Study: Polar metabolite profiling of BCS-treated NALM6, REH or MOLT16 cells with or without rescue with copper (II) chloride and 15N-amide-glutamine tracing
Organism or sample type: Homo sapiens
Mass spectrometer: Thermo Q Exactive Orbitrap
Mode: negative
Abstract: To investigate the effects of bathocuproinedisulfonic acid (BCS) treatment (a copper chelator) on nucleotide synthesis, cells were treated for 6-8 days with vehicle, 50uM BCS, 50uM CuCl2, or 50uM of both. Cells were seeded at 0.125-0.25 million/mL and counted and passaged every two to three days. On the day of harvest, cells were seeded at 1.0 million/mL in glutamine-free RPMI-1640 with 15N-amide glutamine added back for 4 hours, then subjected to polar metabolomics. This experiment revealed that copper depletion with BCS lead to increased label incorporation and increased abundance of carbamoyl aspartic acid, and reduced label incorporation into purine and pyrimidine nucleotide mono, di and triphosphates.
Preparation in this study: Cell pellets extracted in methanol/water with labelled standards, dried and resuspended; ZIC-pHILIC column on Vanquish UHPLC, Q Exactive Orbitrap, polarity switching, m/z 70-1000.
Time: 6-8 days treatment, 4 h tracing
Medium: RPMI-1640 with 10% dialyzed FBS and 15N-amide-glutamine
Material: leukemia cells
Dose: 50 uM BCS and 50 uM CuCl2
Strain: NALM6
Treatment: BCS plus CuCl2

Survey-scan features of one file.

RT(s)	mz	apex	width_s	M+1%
451	199.992	1.5e5	12	-
452	261.981	3.4e5	7	-
452	298.003	3.1e5	16	-
453	461.075	2.7e6	12	18
453	180.068	2.5e6	10	10
453	242.029	1.7e6	13	17
453	397.041	1.6e6	12	18
453	163.026	1.6e6	18	-
453	460.079	6.8e5	12	-
453	112.990	6.0e5	7	-
453	142.016	2.2e5	41	-
453	469.084	2.1e5	16	-
453	129.094	1.7e5	43	-
453	394.753	1.7e5	12	-
453	213.079	1.5e5	22	-
454	304.036	2.1e6	9	-
454	286.920	1.8e5	21	-
454	245.972	1.7e5	6	-
454	111.010	1.6e6	49	-
454	153.021	5.7e5	31	-
456	350.976	2.0e6	3	15
456	792.935	7.3e5	4	-
456	293.052	7.2e5	37	-
456	260.981	5.2e5	3	-
456	189.022	4.8e5	13	-
456	215.020	4.2e5	15	-
456	365.036	4.2e5	28	19
456	102.020	3.9e5	51	-
456	253.003	1.9e5	10	-
456	137.037	1.9e5	28	-
456	114.021	1.8e5	38	-
456	353.008	1.8e5	8	-
456	123.010	1.7e5	35	-
456	168.009	1.7e5	21	-
456	532.121	1.5e5	16	46
457	374.078	7.3e5	14	-
457	530.121	2.0e5	11	-
457	375.074	3.0e6	13	15
457	75.009	2.3e6	15	-
457	275.041	7.1e5	12	18
457	453.089	6.9e5	20	22
457	74.025	3.5e5	56	-
457	355.053	2.9e5	11	-
457	131.017	2.5e5	12	-
457	263.041	2.2e5	10	-
457	187.074	2.1e5	15	-
457	158.047	1.6e5	13	-
458	297.047	3.7e5	12	-
459	87.009	1.3e6	13	-
459	531.117	6.4e5	15	-
460	229.987	3.1e6	3	11
460	138.021	2.8e6	97	-
460	213.983	7.1e5	49	-
460	303.975	7.1e5	3	-
460	273.977	6.3e5	3	-
460	275.980	6.2e5	3	-
460	232.974	3.9e5	3	-
460	261.981	2.9e5	3	-
460	233.982	2.8e5	3	-
460	242.982	2.3e5	4	-
460	625.950	2.2e5	22	-
460	410.960	2.0e5	4	-
460	129.057	1.9e5	32	-
460	199.037	1.7e5	13	-
460	200.999	1.6e5	6	-
462	320.043	1.7e6	12	-
462	167.006	1.5e6	38	-
462	476.086	1.1e6	20	-
462	323.043	7.4e5	19	11
462	233.048	6.6e5	6	-
462	319.047	4.8e5	18	-
462	214.037	2.7e5	16	-
462	478.088	1.6e5	23	-
463	468.100	1.5e5	19	-
463	119.037	1.1e6	40	-
463	71.014	5.3e5	25	-
463	479.085	5.0e5	21	-
463	83.014	4.9e5	56	-
463	113.026	4.8e5	31	-
463	475.089	3.5e5	19	-
463	322.047	2.3e5	20	-
463	383.969	1.7e5	21	-
463	135.947	1.5e5	16	-
464	398.058	6.7e5	22	-
464	112.990	4.6e5	7	-
464	477.089	1.9e5	20	-
466	790.938	2.9e6	6	-
466	350.976	1.9e6	3	-
466	276.988	1.6e6	3	-
466	110.993	1.5e6	6	-
466	275.980	1.3e6	3	-
466	273.977	1.3e6	3	-
466	303.975	1.2e6	3	-
466	260.993	1.2e6	3	-
466	155.002	1.1e6	6	-
466	189.053	6.8e5	35	-
466	228.014	6.6e5	3	-
466	232.974	6.6e5	6	-
466	261.981	6.3e5	3	-
466	123.016	6.0e5	38	-
